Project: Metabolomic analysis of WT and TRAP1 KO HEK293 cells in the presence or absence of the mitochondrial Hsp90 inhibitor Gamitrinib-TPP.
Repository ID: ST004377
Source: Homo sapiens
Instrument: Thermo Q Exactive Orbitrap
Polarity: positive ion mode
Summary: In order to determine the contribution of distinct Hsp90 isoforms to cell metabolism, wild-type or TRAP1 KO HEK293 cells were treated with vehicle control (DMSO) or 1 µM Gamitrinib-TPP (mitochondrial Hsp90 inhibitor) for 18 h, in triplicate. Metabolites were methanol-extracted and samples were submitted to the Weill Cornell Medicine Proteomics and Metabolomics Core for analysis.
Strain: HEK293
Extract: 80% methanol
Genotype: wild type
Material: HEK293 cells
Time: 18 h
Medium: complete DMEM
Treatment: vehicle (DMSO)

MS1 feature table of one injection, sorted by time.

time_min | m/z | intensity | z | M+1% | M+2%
0.32 | 115.123 | 3.9e4 | - | - | -
0.54 | 152.071 | 3.9e4 | - | - | -
0.98 | 125.107 | 3.7e4 | - | - | -
1.25 | 242.223 | 5.0e4 | - | - | -
1.29 | 114.128 | 3.2e4 | - | - | -
1.52 | 663.453 | 2.5e4 | 1 | 52 | -
1.52 | 647.459 | 2.1e4 | 1 | 50 | -
1.76 | 186.995 | 2.0e4 | - | - | -
1.78 | 102.103 | 2.5e5 | - | - | -
1.83 | 222.005 | 1.9e4 | - | - | -
1.83 | 161.107 | 1.8e4 | - | - | -
1.85 | 168.946 | 2.1e4 | - | - | -
1.92 | 792.576 | 2.0e4 | - | - | -
1.94 | 766.561 | 5.5e4 | - | - | -
1.94 | 934.639 | 2.3e4 | - | - | -
1.96 | 663.453 | 1.7e5 | - | - | -
1.96 | 638.337 | 1.1e5 | 1 | 38 | -
1.96 | 654.332 | 7.4e4 | 1 | 38 | -
1.96 | 548.301 | 6.3e4 | 1 | 50 | -
1.96 | 658.437 | 5.3e4 | 1 | 53 | -
1.96 | 684.203 | 4.2e4 | - | - | -
1.96 | 103.074 | 4.2e4 | - | - | -
1.96 | 685.435 | 2.3e4 | - | - | -
1.96 | 628.195 | 2.1e4 | - | - | -
1.96 | 698.499 | 1.7e4 | - | - | -
1.98 | 600.395 | 1.9e5 | 1 | 28 | -
1.98 | 630.406 | 9.7e4 | 1 | 33 | -
1.98 | 796.543 | 5.8e4 | - | - | -
1.98 | 452.322 | 5.7e4 | - | - | -
1.98 | 614.411 | 5.5e4 | - | - | -
1.98 | 758.221 | 4.0e4 | 1 | 58 | 63
1.98 | 688.448 | 3.7e4 | - | - | -
1.98 | 884.594 | 3.1e4 | - | - | -
1.98 | 685.203 | 3.1e4 | - | - | -
1.98 | 531.274 | 3.0e4 | - | - | -
1.98 | 621.310 | 2.8e4 | - | - | -
1.98 | 702.463 | 2.5e4 | - | - | -
1.98 | 245.150 | 1.9e4 | - | - | -
1.98 | 554.176 | 1.7e4 | - | - | -
2.00 | 586.380 | 2.3e5 | 1 | 34 | -
